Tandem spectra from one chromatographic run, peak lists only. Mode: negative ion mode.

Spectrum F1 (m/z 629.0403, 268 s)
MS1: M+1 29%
**tall (>50%)** 629.0392
**short (<15%)** 332.6516, 336.8674, 472.2291, 501.0182, 609.0335

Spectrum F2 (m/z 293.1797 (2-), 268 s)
**tall (>50%)** 96.9591, 293.1796
**short (<15%)** 60.5631, 61.3514, 69.5012, 78.4105, 93.4773, 103.9187, 104.1203, 114.0944, 114.1337, 150.7131, 164.8363, 178.9924, 196.3886, 219.1351, 233.0038, 242.9862, 244.9846, 245.7871, 252.9896, 264.9909, 272.9974

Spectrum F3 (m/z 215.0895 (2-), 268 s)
**tall (>50%)** 125.8724
**medium (15-50%)** 157.8626
**short (<15%)** 60.5629, 69.6276, 78.9178, 82.4791, 116.9955, 122.8935, 123.9020, 125.3790, 126.8804, 127.8696, 128.9953, 138.6019, 148.5869, 153.1282, 159.0424, 166.9915, 170.8705, 182.8593, 185.1914, 186.8980, 194.9874, 195.0061, 197.1187, 215.0920, 219.1423

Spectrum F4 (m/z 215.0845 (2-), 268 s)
**tall (>50%)** 125.8724
**medium (15-50%)** 157.8625
**short (<15%)** 59.0129, 60.5754, 66.4296, 77.2393, 78.9179, 87.4198, 94.9899, 97.0640, 99.0821, 116.9953, 122.8936, 126.8805, 128.9944, 153.1279, 159.0420, 166.9922, 170.8703, 175.0001, 182.8598, 186.8980, 194.9871, 195.0050, 197.1183, 201.2490, 218.7415, 230.4657

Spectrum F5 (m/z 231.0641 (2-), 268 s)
**tall (>50%)** 231.0638
**medium (15-50%)** 127.8694, 159.0421, 167.0674, 184.9498, 211.0007
**short (<15%)** 60.5736, 99.9245, 100.9325, 115.9196, 116.9276, 129.9358, 140.9598, 142.9436, 143.9508, 147.0609, 156.9551, 159.8597, 175.9419, 181.8970, 182.9871, 187.0733, 187.9414, 190.9922, 191.0114, 202.9925, 210.9812, 218.7379

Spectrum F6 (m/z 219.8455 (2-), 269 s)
**tall (>50%)** 219.8454
**short (<15%)** 129.8666, 159.8933, 160.8416, 161.8567, 184.8762, 201.8347, 201.8804, 202.8870, 215.2587

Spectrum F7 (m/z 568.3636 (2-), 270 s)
**tall (>50%)** 215.5247, 283.2643
**medium (15-50%)** 508.3416
**short (<15%)** 53.4599, 54.4779, 60.8030, 75.9816, 80.5857, 82.7366, 86.0972, 107.5205, 109.7075, 121.1053, 134.4296, 215.4995, 224.0697, 249.8322, 369.2070

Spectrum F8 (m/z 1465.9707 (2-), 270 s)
**tall (>50%)** 301.7082, 709.2388
**medium (15-50%)** 112.0374, 122.8564, 131.7496, 229.8938, 251.1797, 622.6903, 685.5682, 779.0452

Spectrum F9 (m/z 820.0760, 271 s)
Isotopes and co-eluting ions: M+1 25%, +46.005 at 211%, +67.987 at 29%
**tall (>50%)** 820.0742
**medium (15-50%)** 60.9172, 60.9206, 117.0491, 270.7657, 351.0142, 481.9366, 610.9822, 701.7508

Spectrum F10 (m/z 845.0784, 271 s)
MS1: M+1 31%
**tall (>50%)** 218.9558, 845.0771
**medium (15-50%)** 73.9065, 74.9614, 265.3296, 333.3757, 397.2841

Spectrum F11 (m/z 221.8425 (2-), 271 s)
**tall (>50%)** 221.8425
**short (<15%)** 161.8926, 162.8386, 176.8369, 184.8762, 186.8727, 202.8867, 203.8318, 203.8758, 204.8840, 219.8454, 239.8533

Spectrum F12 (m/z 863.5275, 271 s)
**tall (>50%)** 213.0140, 219.0351
**medium (15-50%)** 139.9731, 435.0236, 438.3299, 469.8614, 500.2505, 540.0330, 756.7921

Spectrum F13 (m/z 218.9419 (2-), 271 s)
**tall (>50%)** 160.8416, 174.9895
**medium (15-50%)** 129.8666, 170.9871, 178.9921, 184.8759, 198.9815, 198.9994, 201.8346
**short (<15%)** 60.5665, 61.9873, 127.8693, 128.8697, 132.9901, 175.0367, 201.8792, 202.8871

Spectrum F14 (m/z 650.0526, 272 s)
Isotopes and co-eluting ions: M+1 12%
**tall (>50%)** 650.0508
**medium (15-50%)** 213.0142, 215.2145
**short (<15%)** 260.1607, 301.7035, 348.0208, 367.0247, 435.0229, 436.0263, 453.0345, 635.2552

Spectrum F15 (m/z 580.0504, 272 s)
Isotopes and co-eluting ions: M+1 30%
**tall (>50%)** 580.0502
**short (<15%)** 65.0005, 78.9519, 154.1935, 162.8383, 184.9037, 190.8572, 215.8263, 215.8526, 349.0077, 367.0351, 429.0401, 462.9731, 491.0409, 507.1805, 559.0348, 560.0453

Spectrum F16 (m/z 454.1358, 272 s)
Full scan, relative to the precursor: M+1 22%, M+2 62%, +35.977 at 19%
**tall (>50%)** 381.1062
**medium (15-50%)** 125.8724, 126.8804
**short (<15%)** 51.9304, 59.0129, 60.9171, 141.8672, 155.8833, 157.8625, 159.8781, 162.8381, 168.8914, 215.7916, 215.8220, 215.8580, 301.7097, 454.1345

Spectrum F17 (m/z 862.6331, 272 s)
**tall (>50%)** 213.0149, 219.0329
**medium (15-50%)** 74.9735, 118.9842, 154.8065, 301.6963, 780.1316

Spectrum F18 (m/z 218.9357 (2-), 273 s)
**tall (>50%)** 160.8415, 174.9894
**medium (15-50%)** 129.8664, 170.9867, 178.9928, 190.9918, 198.9805, 199.0001, 201.8347, 201.8790
**short (<15%)** 60.5653, 127.8692, 128.8700, 154.9920, 158.8931, 161.8561, 166.8662, 175.0366, 184.8763, 202.8864

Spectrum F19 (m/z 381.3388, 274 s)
**tall (>50%)** 381.3382
**medium (15-50%)** 126.8803
**short (<15%)** 60.9177, 85.0899, 94.9063, 96.9593, 125.8722, 128.8772, 154.0532, 157.8632, 171.1496, 208.0759, 240.0663, 300.9908, 314.7548, 340.9860, 360.9970

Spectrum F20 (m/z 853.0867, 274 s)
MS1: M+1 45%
**tall (>50%)** 219.1043, 853.0791
**medium (15-50%)** 165.9706, 350.2245

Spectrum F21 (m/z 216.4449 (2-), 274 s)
**tall (>50%)** 125.8725
**medium (15-50%)** 157.8626, 172.9924
**short (<15%)** 60.5648, 61.9873, 68.9949, 80.9155, 122.8932, 123.1179, 126.8731, 126.8811, 127.8693, 133.0447, 145.0264, 155.8877, 156.8943, 161.9431, 166.9915, 170.8707, 170.8865, 173.0581, 176.9964, 184.8587, 184.8882, 189.0169, 196.9847, 197.0029, 219.1183

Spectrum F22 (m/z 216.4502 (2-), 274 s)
**tall (>50%)** 125.8725
**medium (15-50%)** 157.8626, 172.9927
**short (<15%)** 56.1463, 60.0208, 60.7214, 61.9873, 68.9946, 80.9159, 82.4755, 87.5850, 96.8788, 114.0363, 120.7784, 122.8932, 126.8813, 127.8698, 133.0454, 140.8997, 145.0264, 149.0027, 156.8947, 166.6341, 170.8706, 170.8877, 173.0592, 176.9967, 197.0038

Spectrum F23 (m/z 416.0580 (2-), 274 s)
**tall (>50%)** 162.8386
**medium (15-50%)** 160.8416
**short (<15%)** 60.7199, 62.0097, 63.5827, 76.5744, 78.9861, 119.0733, 125.8732, 126.0321, 126.8806, 185.5220, 216.1040, 216.1300, 262.6273, 301.6512, 308.0070, 381.0912, 382.0189, 396.0192, 401.5147

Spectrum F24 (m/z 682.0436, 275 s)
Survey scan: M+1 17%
**tall (>50%)** 453.0335, 682.0432
**medium (15-50%)** 143.0112, 213.0145, 218.1579
**short (<15%)** 92.9949, 112.1243, 165.0403, 182.2137, 202.0700, 229.0095, 239.0106, 381.9477, 650.0544, 653.7176

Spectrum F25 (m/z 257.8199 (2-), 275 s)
**tall (>50%)** 221.8425
**medium (15-50%)** 219.8455
**short (<15%)** 203.8319, 218.1834, 257.8187

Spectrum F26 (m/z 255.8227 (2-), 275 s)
**tall (>50%)** 219.8455
**short (<15%)** 112.9850, 201.8347, 217.8502, 255.8220

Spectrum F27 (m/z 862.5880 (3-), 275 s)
**tall (>50%)** 216.1499
**medium (15-50%)** 2370.5579

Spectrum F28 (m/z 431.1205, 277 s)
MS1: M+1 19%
**tall (>50%)** 199.0373, 231.0751
**medium (15-50%)** 173.0579, 215.9917, 431.1175
**short (<15%)** 57.0084, 113.0409, 128.8769, 143.0494, 160.8421, 171.0564, 175.0434, 187.0981, 211.0692, 215.9659, 224.9511, 231.0093, 280.8805, 287.7947, 370.9964, 390.9926, 411.0044, 412.0077

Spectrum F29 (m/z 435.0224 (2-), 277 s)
**tall (>50%)** 435.0231
**short (<15%)** 60.7506, 66.2083, 152.9949, 161.0658, 215.8430, 215.8695, 227.7146, 275.2822, 327.0060, 347.0125, 377.6771, 395.0068, 415.0132

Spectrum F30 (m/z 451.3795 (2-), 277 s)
**tall (>50%)** 451.3802
**medium (15-50%)** 216.1726, 407.3915, 431.0132, 433.3682
**short (<15%)** 56.7357, 56.8241, 60.7198, 72.1811, 83.5744, 107.8122, 125.6123, 162.8388, 184.2402, 227.2390, 267.0052, 379.1101, 390.9879, 411.0069, 432.0157

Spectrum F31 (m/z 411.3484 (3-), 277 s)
**tall (>50%)** 411.3491
**medium (15-50%)** 393.3383
**short (<15%)** 125.8723, 147.3019, 158.8470, 173.9955, 218.7007, 218.7257, 349.3468, 350.9897, 370.9951, 390.9908, 392.0046, 429.0187, 572.3422

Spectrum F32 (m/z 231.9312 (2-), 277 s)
**tall (>50%)** 99.9248, 115.9197, 127.8694, 175.9415
**medium (15-50%)** 84.9378, 100.9325, 116.9276, 129.9352, 142.9433, 143.9516, 144.9229, 159.8594, 181.8973, 186.9341, 187.9416, 204.8840, 218.6999
**short (<15%)** 60.5753, 113.9406, 128.8775, 134.0468, 141.9122, 147.9468, 157.9306, 159.0421, 160.0450, 168.0701, 218.9234

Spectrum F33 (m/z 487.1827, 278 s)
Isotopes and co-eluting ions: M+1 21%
**tall (>50%)** 73.0397, 259.1070, 414.1659, 487.1837
**medium (15-50%)** 125.8727, 215.8112
**short (<15%)** 85.0400, 126.8810, 135.1709, 141.8683, 157.8628, 160.8418, 168.8913, 173.0582, 217.2214, 302.9861

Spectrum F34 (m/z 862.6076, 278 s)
**tall (>50%)** 213.0145, 219.1178, 219.1440
**medium (15-50%)** 69.8796, 233.2330, 782.8167

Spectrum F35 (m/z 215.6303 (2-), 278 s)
**tall (>50%)** 125.8724
**medium (15-50%)** 157.8625
**short (<15%)** 60.9209, 122.8935, 126.8802, 127.8690, 128.9948, 153.1280, 159.0422, 166.9923, 170.8704, 182.8594, 186.9975, 194.9871, 195.0055, 197.1180

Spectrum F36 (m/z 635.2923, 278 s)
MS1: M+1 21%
**tall (>50%)** 215.0664, 635.2911
**medium (15-50%)** 78.9579, 367.1689
**short (<15%)** 60.9201, 113.0338, 152.9571, 215.0879, 245.0591, 319.0563, 342.7599

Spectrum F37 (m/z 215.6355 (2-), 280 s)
**tall (>50%)** 125.8725
**medium (15-50%)** 157.8625
**short (<15%)** 60.5635, 116.9953, 122.8936, 126.8802, 127.8698, 128.9953, 153.1286, 159.0426, 166.9925, 170.8709, 171.1022, 182.8590, 194.9881, 195.0062, 197.1190, 219.1523

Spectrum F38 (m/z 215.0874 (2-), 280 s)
**tall (>50%)** 125.8724
**medium (15-50%)** 157.8627
**short (<15%)** 60.5623, 73.8813, 78.9178, 79.9216, 81.2947, 116.9949, 122.8936, 126.8803, 128.9953, 153.1278, 159.0421, 164.9953, 166.9923, 167.0079, 170.8704, 171.1030, 182.8583, 186.8973, 194.9873, 195.0073, 195.3289, 197.1186, 218.3739, 219.1415

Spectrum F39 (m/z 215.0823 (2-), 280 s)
**tall (>50%)** 125.8724
**medium (15-50%)** 157.8625
**short (<15%)** 60.6231, 78.9179, 116.9953, 122.8933, 124.4368, 126.8806, 128.9950, 153.1278, 159.0423, 166.9925, 167.0071, 170.8706, 175.0006, 182.8590, 186.8976, 191.4365, 194.9872, 195.0063, 197.1190, 217.5289, 217.5549

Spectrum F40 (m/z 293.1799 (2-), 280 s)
**tall (>50%)** 293.1798
**medium (15-50%)** 96.9591
**short (<15%)** 54.0080, 60.6212, 64.3982, 64.6085, 64.6622, 78.2474, 103.9189, 107.2209, 129.2798, 134.4152, 189.7137, 217.5373, 233.0030, 242.9861, 244.9839, 252.9868, 264.9915, 272.9983

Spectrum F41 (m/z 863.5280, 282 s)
**tall (>50%)** 213.0141
**medium (15-50%)** 60.9172, 60.9202, 95.1225, 216.8464, 243.1787, 265.0907, 267.0333, 283.7028, 599.8619, 669.6253, 702.1684

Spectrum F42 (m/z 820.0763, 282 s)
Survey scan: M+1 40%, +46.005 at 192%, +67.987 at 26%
**tall (>50%)** 820.0789
**medium (15-50%)** 193.9275, 349.9594, 526.6608
**short (<15%)** 100.0518, 125.9199, 417.3371

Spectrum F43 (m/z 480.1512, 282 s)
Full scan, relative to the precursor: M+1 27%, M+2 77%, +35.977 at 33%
**tall (>50%)** 125.8724, 283.2646, 407.1218
**medium (15-50%)** 126.8804
**short (<15%)** 60.9189, 78.9581, 127.8681, 140.0113, 141.8673, 151.0440, 152.9937, 155.8832, 157.8627, 158.0217, 159.8778, 168.8910, 196.0375, 281.2489, 360.4401, 459.9948, 461.0000, 480.1500

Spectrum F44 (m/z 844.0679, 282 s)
**tall (>50%)** 301.7033
**medium (15-50%)** 127.0598, 218.9575, 266.1540, 490.3854

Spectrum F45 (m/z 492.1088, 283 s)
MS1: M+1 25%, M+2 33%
**tall (>50%)** 162.8387, 220.8535, 456.1318
**medium (15-50%)** 125.8722, 381.1080, 383.1009
**short (<15%)** 98.8671, 127.8690, 128.8776, 129.9959, 137.0152, 160.8418, 163.7962, 164.8355, 202.8430, 202.8872, 431.7861, 467.3049, 472.0242

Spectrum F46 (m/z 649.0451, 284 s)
**tall (>50%)** 649.0460
**medium (15-50%)** 435.0228
**short (<15%)** 213.0146, 215.8431, 347.0129, 367.0212, 387.0233, 405.0047, 434.0256, 521.0283, 530.7247, 580.0472, 629.0361

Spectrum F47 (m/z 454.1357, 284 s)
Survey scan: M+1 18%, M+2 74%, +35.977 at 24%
**tall (>50%)** 381.1065
**medium (15-50%)** 125.8725, 126.8804, 215.2179
**short (<15%)** 59.0127, 97.0222, 134.9138, 141.8675, 155.8832, 157.8626, 159.8780, 162.8396, 168.8909, 197.8937, 390.6983, 418.1521, 450.5280, 454.1367

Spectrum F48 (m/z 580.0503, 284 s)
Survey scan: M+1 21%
**tall (>50%)** 580.0500
**short (<15%)** 56.9418, 72.9418, 90.0700, 184.9044, 347.0306, 367.0349, 491.0473, 559.0376, 560.0419

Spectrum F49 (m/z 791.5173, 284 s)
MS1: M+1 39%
**tall (>50%)** 277.2175
**medium (15-50%)** 60.9142, 702.3059, 791.5174
**short (<15%)** 60.9173, 61.9877, 301.7062, 447.1627, 459.1444, 494.1841, 513.2906

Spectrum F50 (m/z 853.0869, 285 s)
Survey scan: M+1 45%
**tall (>50%)** 853.0939
**medium (15-50%)** 61.8975, 74.0855, 128.8523, 134.1007, 213.0136, 432.1932, 463.8736, 572.7257

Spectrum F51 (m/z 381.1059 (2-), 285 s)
**tall (>50%)** 126.8802, 381.1068
**medium (15-50%)** 125.8724, 215.9259
**short (<15%)** 50.0681, 60.7431, 96.9590, 154.0530, 157.8629, 160.8401, 205.7570, 208.0750, 240.0649, 255.2323, 320.9967, 340.9803, 360.9944

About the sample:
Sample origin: Danio rerio
Acquired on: Thermo Q Exactive HF-X Orbitrap
Preparation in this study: Whole zebrafish (4 weeks) homogenized in MTBE/methanol/water; upper phase dried, reconstituted in IPA. Reversed-phase C18 UPLC, Q Exactive, positive/negative switching, data-dependent MS/MS; LipidSearch.
Genotype: tango2 mutant
Time: 4 weeks
Method: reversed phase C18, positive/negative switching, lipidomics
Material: muscle
Run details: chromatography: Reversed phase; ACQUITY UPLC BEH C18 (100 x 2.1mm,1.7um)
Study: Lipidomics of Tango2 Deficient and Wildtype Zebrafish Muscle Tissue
